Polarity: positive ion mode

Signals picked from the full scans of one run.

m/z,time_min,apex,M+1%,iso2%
803.200,4.41,1.3e1,-,-
625.425,4.42,4.2e1,-,-
340.052,4.42,3.8e1,-,-
320.084,4.42,2.5e1,-,-
559.055,4.42,2.4e1,-,-
657.183,4.42,2.0e1,-,-
177.060,4.42,9.1e0,-,-
648.162,4.44,1.8e1,-,-
597.193,4.45,1.6e1,-,-
158.007,4.47,3.0e1,-,-
130.971,4.48,4.8e1,-,-
110.021,4.48,1.4e1,-,-
611.177,4.49,2.5e1,-,-
737.418,4.49,2.3e1,-,-
112.020,4.49,1.5e1,-,-
771.220,4.50,4.7e1,-,-
111.020,4.50,4.0e1,-,-
374.218,4.50,1.2e1,-,-
801.232,4.51,3.5e1,-,-
736.743,4.51,2.1e1,57,-
593.147,4.51,1.5e1,-,-
186.961,4.52,3.1e1,-,-
682.140,4.52,4.2e1,-,-
778.090,4.52,1.1e1,-,-
201.131,4.52,1.0e1,-,-
154.988,4.52,9.3e0,-,-
715.145,4.53,4.6e1,-,-
654.157,4.53,1.7e1,-,-
435.126,4.55,3.1e1,-,-
637.177,4.55,1.5e1,-,-
415.104,4.56,2.0e1,-,-
112.964,4.56,1.0e1,-,-
128.954,4.57,4.3e1,-,-
759.212,4.58,1.4e1,-,-
581.165,4.61,3.3e1,-,-
102.016,4.61,1.0e1,-,-
370.247,4.62,2.5e1,-,-
596.177,4.62,1.8e1,50,-
114.974,4.62,1.1e1,-,-
347.173,4.63,4.5e1,-,-
369.116,4.63,1.7e1,-,-
607.164,4.63,1.2e1,-,-
611.164,4.63,1.9e1,-,-
593.160,4.65,4.2e1,-,-
543.190,4.65,2.9e1,-,-
193.092,4.65,2.7e1,-,-
158.006,4.65,2.6e1,-,-
137.065,4.65,2.3e1,-,-
111.986,4.66,1.9e1,-,-
171.995,4.66,1.3e1,-,-
609.192,4.67,4.5e1,-,-
102.016,4.67,1.2e1,-,-
578.160,4.67,1.1e1,-,-
375.011,4.68,2.7e1,-,-
360.161,4.68,2.8e1,-,-
667.170,4.69,1.7e1,-,-
337.066,4.71,1.2e1,-,-
110.021,4.72,1.3e1,-,-
139.987,4.72,1.0e1,-,-
169.985,4.73,1.4e1,-,-
186.962,4.74,2.9e1,-,-
117.939,4.74,1.1e1,-,-
115.966,4.74,1.4e1,-,-
735.890,4.74,1.0e1,-,-
102.013,4.74,9.5e0,-,-
111.989,4.75,1.9e1,-,-
111.023,4.76,4.4e1,-,-
321.064,4.77,3.9e1,-,-
115.970,4.77,1.5e1,-,-
145.937,4.77,9.1e0,-,-
159.967,4.78,1.2e1,-,-
578.168,4.79,1.2e1,-,-
595.176,4.79,3.6e1,-,-
577.164,4.81,3.3e1,-,-
758.363,4.82,1.6e1,-,-
596.171,4.82,1.3e1,-,-
102.018,4.83,1.7e1,-,-
112.963,4.83,1.1e1,-,-
375.010,4.84,4.5e1,-,-
854.152,4.85,3.4e1,-,-
839.165,4.85,1.1e1,-,-
428.075,4.85,2.7e1,-,-
678.103,4.85,2.3e1,-,-
1535.380,4.85,1.1e1,-,-
795.132,4.86,4.5e1,-,-
1594.371,4.86,2.5e1,-,-
813.178,4.86,2.4e1,-,-
1571.438,4.86,2.4e1,-,-
810.168,4.86,1.2e1,-,-
1541.435,4.87,3.9e1,-,-
158.009,4.87,2.3e1,-,-
414.074,4.87,2.1e1,-,-
782.667,4.87,1.9e1,-,-
211.140,4.87,1.6e1,-,-
330.075,4.87,1.1e1,-,-
1595.346,4.88,4.3e1,60,-
648.082,4.88,3.2e1,-,-
827.151,4.88,3.0e1,70,-
798.165,4.88,2.7e1,-,-
785.204,4.88,2.5e1,-,-
788.227,4.88,9.1e0,-,-
870.138,4.89,1.2e1,-,-
102.016,4.89,1.0e1,-,-
413.069,4.90,3.5e1,-,-
414.069,4.90,1.6e1,-,-
433.119,4.90,1.2e1,-,-
385.136,4.90,5.0e1,-,-
649.105,4.90,3.1e1,-,-
112.017,4.90,1.4e1,-,-
115.968,4.90,1.3e1,-,-
348.088,4.91,2.4e1,-,-
463.126,4.92,3.3e1,-,-
510.149,4.92,1.3e1,-,-
525.159,4.92,1.1e1,-,-
301.078,4.93,4.2e1,-,-
577.155,4.94,2.7e1,-,-
111.983,4.94,1.7e1,-,-
130.015,4.94,1.0e1,-,-
595.172,4.95,3.4e1,-,-
158.011,4.96,2.0e1,-,-
128.954,4.96,4.1e1,-,-
182.195,4.98,4.5e1,-,-
182.973,4.98,9.5e0,-,-
355.119,4.99,2.1e1,-,-
110.021,5.01,1.7e1,-,-
139.987,5.01,9.1e0,-,-
569.321,5.02,3.4e1,54,-
100.511,5.02,1.2e1,-,-
371.212,5.03,2.1e1,-,-
578.175,5.03,1.2e1,-,-
331.087,5.05,2.6e1,-,-
738.110,5.05,2.0e1,-,-
655.193,5.06,3.8e1,-,-
130.011,5.07,1.5e1,-,-
596.277,5.08,1.2e1,-,-
159.971,5.08,1.2e1,-,-
111.987,5.11,1.7e1,-,-
351.075,5.12,2.1e1,-,-
169.979,5.12,1.5e1,-,-
787.222,5.13,2.4e1,-,-
133.105,5.13,1.7e1,-,-
115.969,5.13,1.3e1,-,-
141.964,5.14,3.8e1,-,-
595.183,5.14,3.5e1,-,-
191.149,5.14,3.1e1,-,-
158.007,5.14,2.9e1,-,-
594.289,5.14,1.8e1,-,-
112.961,5.14,1.1e1,-,-
186.962,5.15,3.9e1,-,-
114.972,5.15,1.3e1,-,-
130.012,5.17,1.4e1,-,-
588.331,5.18,2.1e1,-,-
433.120,5.19,4.2e1,-,-
111.989,5.19,1.7e1,-,-
503.199,5.20,2.8e1,-,-
520.202,5.20,1.7e1,-,-
115.966,5.21,1.2e1,-,-
186.963,5.23,3.4e1,-,-
393.202,5.23,1.5e1,-,-
102.012,5.23,1.1e1,-,-
105.037,5.23,2.9e1,-,-
191.151,5.23,2.1e1,-,-
247.981,5.24,1.7e1,-,-
169.978,5.24,1.2e1,-,-
290.010,5.24,1.1e1,-,-
891.210,5.25,2.6e1,-,-
123.049,5.25,1.2e1,-,-
102.016,5.26,9.1e0,-,-
182.974,5.26,9.1e0,-,-
145.934,5.27,1.3e1,-,-
115.967,5.28,1.4e1,-,-
877.166,5.28,1.3e1,-,-
1037.172,5.29,1.1e1,-,-
1040.201,5.29,4.4e1,-,-
1532.326,5.29,2.6e1,-,-
1038.680,5.29,2.1e1,-,-
605.077,5.29,1.4e1,-,-
525.133,5.30,3.4e1,-,-
1530.305,5.30,3.1e1,-,-
1241.424,5.30,1.4e1,-,-
182.981,5.31,1.1e1,-,-
955.259,5.32,3.9e1,-,-
214.184,5.32,3.3e1,-,-
546.053,5.32,1.4e1,-,-
509.153,5.33,1.3e1,-,-
469.061,5.33,1.3e1,-,-
416.268,5.34,2.9e1,-,-
112.015,5.34,1.6e1,-,-
845.222,5.35,4.3e1,48,-
409.167,5.35,1.9e1,-,-
137.098,5.35,1.8e1,-,-
195.142,5.35,1.2e1,-,-
186.962,5.36,3.6e1,-,-
424.121,5.36,2.2e1,-,-
223.136,5.36,1.1e1,-,-
154.995,5.37,1.2e1,-,-
520.235,5.39,1.4e1,-,-
835.277,5.40,2.7e1,-,-
112.963,5.40,1.3e1,-,-
815.234,5.40,9.6e0,-,-
